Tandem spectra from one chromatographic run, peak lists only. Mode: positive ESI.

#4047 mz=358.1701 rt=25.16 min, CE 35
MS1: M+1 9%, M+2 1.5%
m/z 114.9849 | 68; 150.0894 | 31; 162.9377 | 27; 208.9060 | 119; 226.1358 | 22; 240.9913 | 23; 258.8582 | 367; 294.0265 | 45; 294.8681 | 999; 340.1068 | 73; 340.7838 | 352

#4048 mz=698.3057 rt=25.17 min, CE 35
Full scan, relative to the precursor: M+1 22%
m/z 394.2825 | 111; 395.1217 | 173; 434.4555 | 492; 435.2975 | 204; 476.3818 | 436; 477.2271 | 300; 547.6591 | 169; 566.3370 | 999; 567.4365 | 523; 569.8586 | 185; 608.4051 | 703; 611.0983 | 329; 656.2242 | 727; 689.1796 | 199

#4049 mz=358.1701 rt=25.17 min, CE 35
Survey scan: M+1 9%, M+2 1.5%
m/z 114.8810 | 61; 178.9060 | 39; 208.8096 | 105; 258.1099 | 52; 258.7853 | 264; 294.8555 | 979; 295.9435 | 39; 339.9177 | 149; 340.7717 | 999

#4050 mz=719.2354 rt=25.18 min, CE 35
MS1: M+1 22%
m/z 381.0500 | 497; 395.2542 | 961; 413.1276 | 277; 418.3430 | 243; 481.3082 | 999; 503.3752 | 276; 508.1116 | 431; 527.1127 | 239; 582.0345 | 296; 586.2318 | 614; 600.4461 | 591; 617.6423 | 248; 654.7457 | 287; 675.3654 | 226

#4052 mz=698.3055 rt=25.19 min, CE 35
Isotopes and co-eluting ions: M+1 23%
m/z 219.0535 | 209; 221.1363 | 185; 300.2160 | 443; 335.2518 | 169; 344.0574 | 335; 475.3260 | 396; 476.1705 | 791; 518.5848 | 193; 560.3345 | 299; 565.5606 | 330; 566.3005 | 331; 583.0974 | 486; 608.3680 | 825; 648.8668 | 999

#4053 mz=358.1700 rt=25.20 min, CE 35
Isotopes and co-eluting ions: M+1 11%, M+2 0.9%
m/z 114.9685 | 74; 150.0141 | 23; 162.9737 | 27; 178.8792 | 27; 208.8336 | 101; 226.1070 | 33; 257.8384 | 32; 258.7465 | 369; 276.8633 | 22; 294.2476 | 145; 294.9525 | 999; 339.7524 | 68; 340.7106 | 458

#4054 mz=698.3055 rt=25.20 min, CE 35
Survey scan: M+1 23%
m/z 220.9574 | 223; 265.8603 | 83; 354.9884 | 97; 434.1915 | 904; 435.1157 | 288; 437.5011 | 279; 476.2781 | 494; 566.3565 | 999; 567.4118 | 381; 577.5196 | 64; 608.3993 | 660; 609.4702 | 152; 663.4500 | 73; 681.1685 | 448

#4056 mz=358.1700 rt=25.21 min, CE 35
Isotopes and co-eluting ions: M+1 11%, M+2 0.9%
m/z 114.9009 | 63; 164.0705 | 61; 178.8867 | 69; 208.8475 | 132; 209.9071 | 58; 257.9807 | 104; 258.9231 | 418; 259.8768 | 276; 271.1124 | 79; 295.0222 | 968; 295.9962 | 999; 312.9023 | 74; 339.8578 | 248; 341.6982 | 659

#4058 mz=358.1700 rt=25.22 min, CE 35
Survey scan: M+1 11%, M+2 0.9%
m/z 114.9932 | 77; 150.0722 | 29; 162.9221 | 32; 178.8980 | 33; 209.0061 | 127; 226.0222 | 26; 258.7154 | 427; 276.9373 | 22; 294.2552 | 193; 294.9504 | 999; 339.8613 | 75; 340.7323 | 462

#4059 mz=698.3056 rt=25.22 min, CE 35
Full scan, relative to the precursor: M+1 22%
m/z 312.9021 | 233; 386.9048 | 238; 432.2243 | 392; 433.4595 | 240; 434.3480 | 768; 450.0872 | 258; 476.4431 | 846; 533.3892 | 229; 548.4945 | 302; 564.1733 | 276; 565.4749 | 320; 566.5188 | 999; 608.4108 | 784; 609.3997 | 307

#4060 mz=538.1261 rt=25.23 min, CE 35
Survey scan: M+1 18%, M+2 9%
m/z 231.1092 | 74; 306.1501 | 112; 317.1497 | 55; 334.0850 | 999; 368.1280 | 32; 395.2108 | 30; 409.0941 | 740; 520.2130 | 122

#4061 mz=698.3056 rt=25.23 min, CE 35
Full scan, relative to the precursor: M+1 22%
m/z 237.0860 | 288; 374.3888 | 192; 434.1705 | 999; 533.4506 | 196; 537.0729 | 307; 544.3049 | 380; 565.2606 | 220; 566.4338 | 666; 568.6154 | 415; 570.0212 | 256; 588.2634 | 202; 608.4313 | 527; 609.4212 | 203; 681.3632 | 159

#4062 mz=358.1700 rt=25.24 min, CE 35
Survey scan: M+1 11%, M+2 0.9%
m/z 114.9490 | 50; 115.9346 | 96; 164.0388 | 77; 178.9762 | 51; 208.8767 | 125; 209.8486 | 82; 258.7651 | 304; 259.7957 | 378; 294.9739 | 999; 296.0024 | 943; 313.2840 | 77; 315.1380 | 65; 341.6682 | 787; 349.7702 | 79

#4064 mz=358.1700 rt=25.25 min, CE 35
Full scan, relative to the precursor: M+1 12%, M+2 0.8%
m/z 115.0403 | 84; 150.1158 | 31; 162.9509 | 27; 178.9220 | 25; 208.8037 | 141; 226.1013 | 29; 240.9309 | 28; 258.1840 | 80; 258.9621 | 328; 294.2912 | 155; 294.9909 | 999; 339.2934 | 28; 339.9595 | 74; 340.8535 | 473

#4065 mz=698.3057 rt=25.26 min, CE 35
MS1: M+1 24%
m/z 302.2871 | 257; 326.2236 | 108; 360.0490 | 134; 403.1470 | 130; 434.3815 | 830; 475.3210 | 220; 476.2952 | 766; 497.7729 | 121; 559.2661 | 247; 565.2745 | 367; 566.3090 | 999; 608.4178 | 417; 662.5525 | 204; 680.2266 | 376

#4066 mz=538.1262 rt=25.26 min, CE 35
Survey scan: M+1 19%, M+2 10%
m/z 231.1476 | 65; 306.1450 | 113; 317.0475 | 46; 334.1210 | 999; 409.1717 | 687; 520.2180 | 113

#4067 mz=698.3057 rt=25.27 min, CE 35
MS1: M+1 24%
m/z 312.8966 | 219; 370.0817 | 207; 387.2773 | 124; 434.1802 | 999; 454.1236 | 111; 523.4410 | 149; 565.7679 | 356; 566.6152 | 411; 567.3611 | 522; 575.1415 | 143; 590.6293 | 149; 608.4720 | 761; 609.3690 | 153; 681.2342 | 314

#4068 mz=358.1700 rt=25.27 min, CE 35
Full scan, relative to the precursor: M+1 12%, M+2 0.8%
m/z 114.9852 | 66; 163.0544 | 52; 209.0063 | 123; 209.9674 | 97; 257.8107 | 63; 258.9772 | 279; 259.8686 | 381; 293.2331 | 50; 294.3487 | 101; 294.9911 | 650; 295.9879 | 999; 312.2315 | 60; 341.3541 | 450; 342.1157 | 278

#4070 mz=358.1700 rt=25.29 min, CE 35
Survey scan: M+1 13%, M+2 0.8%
m/z 114.9295 | 73; 150.0984 | 44; 163.0043 | 22; 179.1049 | 22; 208.9095 | 149; 226.0258 | 32; 241.0672 | 32; 258.0493 | 64; 258.9149 | 396; 277.0339 | 22; 293.3325 | 21; 294.9815 | 999; 339.6944 | 62; 340.7943 | 598

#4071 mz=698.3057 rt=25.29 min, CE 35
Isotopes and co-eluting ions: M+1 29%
m/z 302.3152 | 144; 434.3585 | 716; 476.3557 | 434; 504.5837 | 145; 529.3745 | 162; 559.0975 | 168; 565.4887 | 473; 593.6003 | 262; 608.2197 | 999; 609.4426 | 261; 613.2619 | 134; 676.9067 | 207; 679.3672 | 148; 688.6942 | 119

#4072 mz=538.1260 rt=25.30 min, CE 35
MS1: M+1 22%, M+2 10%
m/z 231.1444 | 66; 306.0925 | 108; 317.0964 | 48; 334.1339 | 999; 409.1284 | 721; 520.2973 | 121

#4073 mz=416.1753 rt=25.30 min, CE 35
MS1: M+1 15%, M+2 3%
m/z 152.0711 | 49; 163.0334 | 45; 222.8259 | 26; 302.9196 | 28; 320.1311 | 62; 320.8888 | 506; 338.9201 | 999; 352.7581 | 36; 397.8030 | 33; 398.8372 | 104

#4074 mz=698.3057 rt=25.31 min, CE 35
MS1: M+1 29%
m/z 224.9582 | 285; 359.1493 | 295; 434.3149 | 841; 439.4810 | 246; 457.3295 | 262; 476.2910 | 280; 477.5428 | 237; 490.8593 | 274; 566.3037 | 999; 567.2453 | 719; 608.1127 | 400; 609.4456 | 795; 620.2834 | 351; 637.4622 | 339

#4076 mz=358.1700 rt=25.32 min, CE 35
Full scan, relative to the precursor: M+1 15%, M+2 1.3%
m/z 115.0097 | 86; 150.1002 | 32; 162.9580 | 34; 178.8256 | 33; 208.8763 | 149; 225.9993 | 35; 240.8235 | 48; 257.9590 | 27; 258.8138 | 430; 276.9215 | 25; 295.0740 | 999; 340.0571 | 67; 340.7899 | 645

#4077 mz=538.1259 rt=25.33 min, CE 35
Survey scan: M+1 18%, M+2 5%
m/z 231.1336 | 73; 306.0637 | 118; 317.0557 | 60; 334.0748 | 999; 409.1094 | 706; 520.2773 | 103

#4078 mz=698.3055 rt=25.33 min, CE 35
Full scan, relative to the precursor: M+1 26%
m/z 295.2458 | 126; 419.3621 | 149; 433.4259 | 210; 434.3873 | 648; 476.4244 | 666; 508.0523 | 156; 532.4193 | 136; 564.2865 | 241; 565.5436 | 168; 566.3442 | 999; 606.3922 | 212; 608.4303 | 549; 609.0710 | 142; 680.5073 | 437

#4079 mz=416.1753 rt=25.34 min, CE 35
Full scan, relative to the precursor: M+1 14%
m/z 152.0675 | 34; 162.9712 | 44; 302.7951 | 27; 320.1157 | 64; 320.8577 | 544; 338.8672 | 999; 356.1548 | 20; 398.6837 | 119

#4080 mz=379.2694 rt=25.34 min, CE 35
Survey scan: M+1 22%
m/z 112.0596 | 51; 129.0231 | 230; 234.1776 | 63; 305.3319 | 999; 308.3528 | 61; 344.4054 | 23; 361.3335 | 274; 362.4153 | 76

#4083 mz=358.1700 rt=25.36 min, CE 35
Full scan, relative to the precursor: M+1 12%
m/z 115.0494 | 79; 149.9771 | 24; 162.9677 | 25; 178.9231 | 34; 208.8016 | 153; 240.9662 | 27; 258.1379 | 100; 258.8234 | 310; 276.8333 | 21; 295.1119 | 999; 339.0938 | 49; 339.8429 | 59

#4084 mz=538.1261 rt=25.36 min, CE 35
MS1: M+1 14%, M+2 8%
m/z 231.0436 | 71; 306.1550 | 117; 317.0609 | 52; 334.0823 | 999; 409.0992 | 699; 520.2510 | 118

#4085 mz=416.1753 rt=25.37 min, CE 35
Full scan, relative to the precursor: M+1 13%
m/z 152.0136 | 42; 162.9897 | 42; 222.8191 | 22; 302.9076 | 34; 320.3550 | 133; 321.0310 | 457; 338.8922 | 999; 356.1042 | 37; 398.1594 | 31; 398.8015 | 95

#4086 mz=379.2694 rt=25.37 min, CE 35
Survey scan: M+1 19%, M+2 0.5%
m/z 112.0910 | 57; 129.0452 | 232; 130.1557 | 22; 233.1393 | 21; 234.1120 | 44; 305.2377 | 999; 306.2231 | 232; 361.3183 | 230; 362.3074 | 98

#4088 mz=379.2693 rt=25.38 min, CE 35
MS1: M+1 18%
m/z 112.1201 | 46; 129.0799 | 214; 233.2862 | 23; 234.2563 | 34; 305.2076 | 999; 361.3900 | 226; 362.3191 | 36

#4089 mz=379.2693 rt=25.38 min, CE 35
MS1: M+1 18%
m/z 112.0890 | 55; 129.0690 | 240; 234.1567 | 45; 305.2371 | 999; 306.2347 | 185; 308.2769 | 23; 361.3386 | 205; 362.3047 | 77

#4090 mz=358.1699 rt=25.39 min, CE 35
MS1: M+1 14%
m/z 115.0365 | 46; 150.1039 | 71; 162.8539 | 24; 178.8162 | 26; 208.9678 | 107; 226.0718 | 25; 258.7089 | 401; 293.7212 | 60; 294.8821 | 999; 313.0234 | 22; 339.3430 | 66

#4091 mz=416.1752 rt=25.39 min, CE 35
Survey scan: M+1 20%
m/z 152.0326 | 34; 162.9125 | 45; 222.9292 | 28; 302.8864 | 32; 320.3944 | 105; 321.0531 | 424; 338.8620 | 999; 379.3305 | 35; 398.2574 | 34; 398.9924 | 90

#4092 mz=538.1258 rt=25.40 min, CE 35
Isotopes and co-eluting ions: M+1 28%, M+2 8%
m/z 231.0673 | 64; 306.0884 | 118; 317.1242 | 55; 334.0308 | 999; 409.0664 | 725; 520.3371 | 109

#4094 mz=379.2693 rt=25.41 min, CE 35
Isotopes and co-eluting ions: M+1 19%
m/z 112.0491 | 49; 129.1223 | 218; 233.1757 | 24; 234.1578 | 37; 305.2260 | 999; 361.3797 | 215

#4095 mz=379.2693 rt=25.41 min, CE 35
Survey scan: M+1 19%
m/z 112.0545 | 54; 129.0807 | 263; 234.2431 | 44; 305.2493 | 999; 306.3192 | 210; 361.3213 | 179; 362.3110 | 72

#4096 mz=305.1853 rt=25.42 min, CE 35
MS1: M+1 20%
m/z 155.1353 | 39; 177.0797 | 30; 234.0974 | 999

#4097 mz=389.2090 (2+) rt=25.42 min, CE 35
m/z 145.0476 | 23; 162.9786 | 69; 177.1330 | 76; 190.0985 | 62; 203.1987 | 56; 303.0909 | 21; 320.3103 | 52; 321.0609 | 172; 338.9893 | 132; 379.3266 | 999

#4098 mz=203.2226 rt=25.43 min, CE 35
m/z 112.0275 | 96; 129.0602 | 999

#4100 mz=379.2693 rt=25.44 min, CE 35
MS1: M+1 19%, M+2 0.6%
m/z 112.0486 | 50; 129.1681 | 228; 234.2216 | 45; 305.2158 | 999; 361.4102 | 182

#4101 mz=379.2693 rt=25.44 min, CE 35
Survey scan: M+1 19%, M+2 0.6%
m/z 112.1294 | 53; 129.0798 | 219; 234.2097 | 39; 305.2806 | 999; 306.2578 | 189; 361.3559 | 182; 362.3507 | 53

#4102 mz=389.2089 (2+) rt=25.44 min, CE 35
m/z 145.0237 | 31; 162.9713 | 55; 176.9341 | 69; 190.1827 | 51; 203.2579 | 47; 303.0663 | 25; 320.1832 | 28; 320.9898 | 190; 339.0318 | 119; 379.3243 | 999

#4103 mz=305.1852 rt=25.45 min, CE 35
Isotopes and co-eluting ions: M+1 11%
m/z 155.1608 | 34; 176.9722 | 28; 234.1183 | 999

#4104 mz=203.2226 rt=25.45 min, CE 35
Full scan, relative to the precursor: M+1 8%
m/z 112.0412 | 96; 129.0551 | 999

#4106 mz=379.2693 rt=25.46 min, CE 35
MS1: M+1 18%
m/z 112.0565 | 52; 129.0078 | 196; 234.1922 | 44; 305.2297 | 999; 361.3011 | 169

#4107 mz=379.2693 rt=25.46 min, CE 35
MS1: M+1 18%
m/z 112.0960 | 49; 129.0573 | 263; 130.0878 | 20; 234.2491 | 48; 305.2353 | 999; 306.2332 | 214; 361.3819 | 209; 362.3376 | 60

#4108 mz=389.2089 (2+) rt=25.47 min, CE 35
m/z 145.0194 | 29; 162.9467 | 55; 177.0527 | 77; 190.1269 | 76; 203.1941 | 49; 320.1174 | 27; 320.8974 | 203; 338.9322 | 127; 379.3398 | 999

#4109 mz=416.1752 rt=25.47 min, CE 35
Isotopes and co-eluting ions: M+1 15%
m/z 152.0473 | 22; 162.9568 | 50; 222.9869 | 31; 303.0600 | 27; 319.7071 | 29; 320.3367 | 88; 320.9407 | 551; 338.4040 | 211; 339.0467 | 999; 355.9928 | 22; 379.2593 | 26; 398.1393 | 39; 398.8748 | 104

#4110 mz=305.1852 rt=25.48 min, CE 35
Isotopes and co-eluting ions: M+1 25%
m/z 155.0833 | 42; 177.0283 | 28; 234.1287 | 999

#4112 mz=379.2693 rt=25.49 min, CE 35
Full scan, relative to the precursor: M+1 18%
m/z 112.0941 | 43; 129.0393 | 209; 234.0688 | 42; 305.2570 | 999; 361.3454 | 179

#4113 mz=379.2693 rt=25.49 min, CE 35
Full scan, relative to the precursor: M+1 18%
m/z 112.0107 | 67; 129.0751 | 258; 130.0266 | 32; 233.2877 | 22; 234.1084 | 46; 305.2309 | 999; 306.2349 | 311; 361.3668 | 182; 362.4375 | 82

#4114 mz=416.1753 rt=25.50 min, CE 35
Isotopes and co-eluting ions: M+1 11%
m/z 163.0089 | 63; 223.0026 | 22; 302.9721 | 28; 320.3463 | 155; 320.9576 | 590; 338.3650 | 221; 338.9835 | 999; 356.2290 | 24; 398.6606 | 118

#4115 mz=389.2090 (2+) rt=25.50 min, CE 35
m/z 145.0102 | 21; 162.9060 | 53; 177.0228 | 59; 190.0734 | 52; 203.2286 | 36; 302.9774 | 21; 320.8407 | 232; 339.0384 | 125; 379.3219 | 999

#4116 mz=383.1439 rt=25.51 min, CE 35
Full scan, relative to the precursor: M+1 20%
m/z 145.0057 | 33; 203.1268 | 87; 217.0581 | 59; 221.1544 | 90; 227.1516 | 39; 245.1162 | 79; 263.0916 | 640; 299.1982 | 24; 329.1666 | 38; 347.2143 | 133; 348.1853 | 67; 365.1845 | 999

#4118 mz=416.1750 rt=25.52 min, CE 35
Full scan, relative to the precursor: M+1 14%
m/z 162.9373 | 57; 222.8296 | 30; 302.9969 | 35; 320.1752 | 75; 321.0131 | 578; 338.3026 | 169; 338.9818 | 999; 356.2966 | 24; 398.3350 | 36; 398.9974 | 80

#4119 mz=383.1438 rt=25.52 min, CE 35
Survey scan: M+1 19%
m/z 144.9943 | 27; 203.2239 | 79; 217.2056 | 65; 221.1210 | 99; 227.1580 | 45; 245.1749 | 96; 263.0959 | 626; 299.2638 | 23; 329.1614 | 35; 347.1585 | 120; 348.2513 | 58; 365.2128 | 999

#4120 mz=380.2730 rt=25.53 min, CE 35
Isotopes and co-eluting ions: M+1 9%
m/z 112.0621 | 56; 129.0728 | 248; 130.1428 | 31; 234.1817 | 49; 305.2145 | 999; 306.2199 | 248; 361.3044 | 175; 362.3646 | 84

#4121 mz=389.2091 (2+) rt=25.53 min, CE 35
m/z 145.0031 | 28; 162.8733 | 72; 177.1218 | 77; 190.0486 | 51; 203.2628 | 59; 320.2621 | 26; 320.9807 | 212; 338.8887 | 143; 379.3137 | 999

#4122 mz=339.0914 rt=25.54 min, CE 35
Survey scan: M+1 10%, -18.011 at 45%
m/z 145.0662 | 68; 158.9747 | 86; 163.0503 | 267; 219.2085 | 63; 256.8726 | 53; 267.0507 | 41; 295.3180 | 58; 297.0687 | 38; 297.9712 | 83; 303.2588 | 85; 311.2820 | 38; 315.2571 | 40; 320.2675 | 302; 321.0117 | 999

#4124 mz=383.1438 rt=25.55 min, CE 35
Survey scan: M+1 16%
m/z 145.1129 | 29; 203.1086 | 96; 217.1182 | 66; 221.1277 | 100; 227.1723 | 47; 245.1107 | 103; 263.1310 | 615; 299.2063 | 23; 329.2008 | 41; 347.2114 | 138; 348.2020 | 55; 365.2176 | 999

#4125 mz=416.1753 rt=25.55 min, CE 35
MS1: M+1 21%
m/z 162.9474 | 50; 222.9434 | 22; 302.9972 | 48; 320.2394 | 59; 320.9178 | 586; 338.3850 | 207; 339.0585 | 999; 356.1978 | 26

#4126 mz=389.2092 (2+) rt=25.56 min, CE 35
m/z 145.0314 | 30; 162.9861 | 74; 177.0800 | 69; 190.1288 | 56; 203.2797 | 52; 320.3182 | 51; 321.0229 | 163; 338.2917 | 24; 338.9913 | 121; 379.3305 | 999

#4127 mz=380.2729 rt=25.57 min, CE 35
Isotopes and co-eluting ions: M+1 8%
m/z 112.0325 | 57; 129.0843 | 241; 130.1674 | 22; 234.2289 | 48; 305.2253 | 999; 306.2736 | 199; 361.3439 | 196; 362.4250 | 52

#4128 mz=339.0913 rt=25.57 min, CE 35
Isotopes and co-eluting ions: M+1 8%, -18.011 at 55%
m/z 145.1255 | 72; 158.9949 | 61; 162.9590 | 206; 176.9965 | 33; 219.1815 | 82; 260.9683 | 84; 269.3289 | 27; 279.0768 | 42; 285.0096 | 55; 298.0472 | 86; 302.9600 | 76; 320.3385 | 310; 321.1569 | 999; 322.2492 | 64

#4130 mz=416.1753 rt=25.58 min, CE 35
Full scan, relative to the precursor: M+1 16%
m/z 162.9396 | 37; 303.1239 | 22; 320.1985 | 86; 321.0503 | 462; 338.8817 | 999; 398.7130 | 107

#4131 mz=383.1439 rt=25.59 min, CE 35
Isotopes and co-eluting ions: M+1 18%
m/z 145.1310 | 28; 203.0391 | 103; 217.0876 | 72; 221.0550 | 97; 227.1484 | 46; 245.1451 | 78; 263.0817 | 638; 299.2303 | 30; 329.2291 | 31; 347.1463 | 129; 348.2858 | 56; 365.2207 | 999

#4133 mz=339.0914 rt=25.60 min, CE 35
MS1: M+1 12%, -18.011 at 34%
m/z 144.9830 | 60; 159.0040 | 84; 162.9776 | 197; 176.8587 | 48; 219.0904 | 101; 226.2610 | 32; 260.9437 | 39; 264.1890 | 37; 294.2104 | 27; 297.9712 | 82; 303.0466 | 99; 320.2775 | 111; 321.0356 | 999; 329.8991 | 69

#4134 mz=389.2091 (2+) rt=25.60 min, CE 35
m/z 145.0669 | 24; 162.9752 | 62; 177.1147 | 73; 190.1339 | 69; 203.1533 | 55; 302.9201 | 25; 320.2883 | 56; 320.9727 | 215; 338.9667 | 156; 359.2188 | 22; 371.1057 | 22; 379.3673 | 999

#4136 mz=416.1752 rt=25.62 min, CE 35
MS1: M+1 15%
m/z 162.9293 | 38; 222.9982 | 31; 303.0041 | 33; 320.2804 | 104; 320.9341 | 469; 338.8757 | 999; 356.2571 | 21; 398.7675 | 100

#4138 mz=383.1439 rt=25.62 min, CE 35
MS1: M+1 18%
m/z 145.1810 | 28; 203.1211 | 94; 217.1512 | 60; 221.0489 | 107; 227.0763 | 53; 245.1445 | 96; 263.1706 | 616; 299.1532 | 28; 329.2103 | 39; 347.2143 | 126; 348.2291 | 46; 365.2140 | 999

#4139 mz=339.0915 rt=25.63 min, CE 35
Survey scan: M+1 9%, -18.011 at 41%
m/z 145.0673 | 50; 158.9136 | 69; 163.0163 | 354; 176.9137 | 47; 190.8277 | 63; 265.3199 | 28; 277.1787 | 31; 285.0155 | 33; 294.9868 | 54; 298.0267 | 82; 303.0454 | 183; 320.3407 | 384; 321.0585 | 999; 324.2168 | 29

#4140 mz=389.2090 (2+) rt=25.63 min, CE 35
m/z 145.0639 | 27; 163.0025 | 75; 177.0926 | 78; 190.0952 | 48; 203.2200 | 52; 301.1371 | 24; 302.9803 | 28; 320.4240 | 112; 321.0371 | 146; 338.8793 | 166; 359.2475 | 20; 371.0996 | 44; 379.3316 | 999

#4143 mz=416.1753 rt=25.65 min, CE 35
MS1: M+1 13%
m/z 162.8926 | 58; 222.9658 | 41; 320.3791 | 201; 321.0829 | 486; 338.3589 | 215; 339.0493 | 999; 398.7055 | 95

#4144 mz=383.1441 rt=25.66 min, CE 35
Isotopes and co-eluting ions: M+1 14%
m/z 145.0276 | 36; 203.0195 | 73; 217.0739 | 61; 221.1852 | 104; 227.0548 | 49; 245.0873 | 89; 263.0789 | 659; 299.1931 | 27; 329.2296 | 37; 347.1714 | 140; 348.1833 | 57; 365.2249 | 999

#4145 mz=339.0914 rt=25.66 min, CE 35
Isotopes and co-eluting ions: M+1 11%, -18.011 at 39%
m/z 144.9904 | 43; 159.0277 | 63; 162.9198 | 341; 208.2332 | 38; 218.2130 | 37; 219.0917 | 31; 261.0764 | 49; 264.0833 | 37; 293.2175 | 29; 297.9455 | 72; 303.0393 | 139; 320.2758 | 519; 321.1057 | 999; 322.3597 | 45

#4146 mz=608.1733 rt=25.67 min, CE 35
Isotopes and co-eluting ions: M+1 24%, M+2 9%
m/z 317.1510 | 281; 446.2460 | 999; 479.1224 | 81; 589.5368 | 21; 590.1871 | 44

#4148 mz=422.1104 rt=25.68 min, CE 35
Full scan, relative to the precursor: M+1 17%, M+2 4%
m/z 170.9544 | 349; 245.1865 | 26; 260.0127 | 999; 386.1868 | 43; 404.2172 | 93

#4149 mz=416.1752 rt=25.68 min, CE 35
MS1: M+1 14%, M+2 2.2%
m/z 162.8975 | 38; 302.9685 | 36; 320.2154 | 105; 320.9393 | 510; 338.8855 | 999; 356.1832 | 21; 398.2079 | 34; 398.8846 | 75

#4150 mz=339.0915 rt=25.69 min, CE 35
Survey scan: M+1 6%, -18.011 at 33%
m/z 159.0936 | 60; 162.9076 | 330; 177.2011 | 36; 218.9855 | 57; 257.0582 | 45; 260.7825 | 51; 267.1693 | 29; 277.1182 | 45; 279.0706 | 86; 298.0652 | 74; 302.2009 | 38; 303.0259 | 82; 320.2047 | 247; 320.9981 | 999

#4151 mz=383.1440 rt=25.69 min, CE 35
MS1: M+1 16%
m/z 144.9982 | 37; 203.0434 | 101; 217.1431 | 65; 221.1857 | 88; 227.1836 | 49; 245.1092 | 79; 263.0848 | 596; 299.2167 | 21; 329.2371 | 49; 347.1812 | 114; 348.2276 | 55; 365.1615 | 999

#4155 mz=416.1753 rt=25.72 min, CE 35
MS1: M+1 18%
m/z 162.8494 | 53; 222.9593 | 29; 303.1119 | 40; 320.1270 | 65; 320.8790 | 563; 338.3275 | 159; 338.9409 | 999; 398.3315 | 36; 398.9671 | 74

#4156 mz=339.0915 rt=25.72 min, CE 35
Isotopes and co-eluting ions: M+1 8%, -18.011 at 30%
m/z 126.9196 | 52; 145.0577 | 53; 159.0833 | 26; 162.8095 | 207; 176.8179 | 68; 219.1415 | 28; 279.0724 | 38; 293.1098 | 33; 298.0940 | 80; 303.3277 | 82; 320.3055 | 163; 321.0474 | 999; 322.1513 | 44; 330.0965 | 48

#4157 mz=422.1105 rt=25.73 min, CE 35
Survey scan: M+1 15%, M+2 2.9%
m/z 170.9507 | 249; 172.0293 | 44; 260.0656 | 999; 261.1222 | 178; 302.1174 | 22; 386.1072 | 60; 404.1751 | 107; 405.2395 | 39

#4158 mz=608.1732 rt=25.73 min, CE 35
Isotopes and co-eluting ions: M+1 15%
m/z 317.1630 | 240; 446.1441 | 999; 479.1890 | 82; 590.3890 | 31

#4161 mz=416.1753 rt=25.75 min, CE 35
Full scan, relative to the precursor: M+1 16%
m/z 162.9642 | 43; 222.7930 | 20; 302.9526 | 35; 320.3962 | 159; 321.0887 | 429; 338.8997 | 999; 397.9275 | 34; 398.8592 | 101

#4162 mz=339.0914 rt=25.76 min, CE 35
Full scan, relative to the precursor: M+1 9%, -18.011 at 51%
m/z 126.9733 | 38; 144.9992 | 76; 159.0266 | 54; 163.0673 | 201; 259.1039 | 35; 263.8026 | 34; 279.2913 | 34; 293.2100 | 92; 297.9415 | 149; 302.9321 | 146; 318.2962 | 60; 320.3932 | 444; 321.1657 | 999; 322.1681 | 64

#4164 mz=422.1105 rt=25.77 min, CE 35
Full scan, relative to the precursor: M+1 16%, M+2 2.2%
m/z 170.9664 | 274; 172.0637 | 38; 260.0341 | 999; 261.0503 | 195; 302.0237 | 21; 386.0253 | 55; 404.1113 | 98; 405.2574 | 30

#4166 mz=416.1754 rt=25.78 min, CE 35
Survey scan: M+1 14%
m/z 162.9059 | 58; 222.9047 | 37; 302.8533 | 34; 320.1252 | 101; 320.9905 | 625; 339.0814 | 999; 356.2227 | 29; 397.4514 | 22

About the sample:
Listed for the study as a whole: Petroselinum crispum, blank sample
Mass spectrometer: LTQ-FT (Thermo Fisher Scientific)
Sample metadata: cultivar: Paramount; treatment: cultivation shelf grown; tissue: root; organism: Petroselinum crispum
Title: LC-MS analysis of parsley
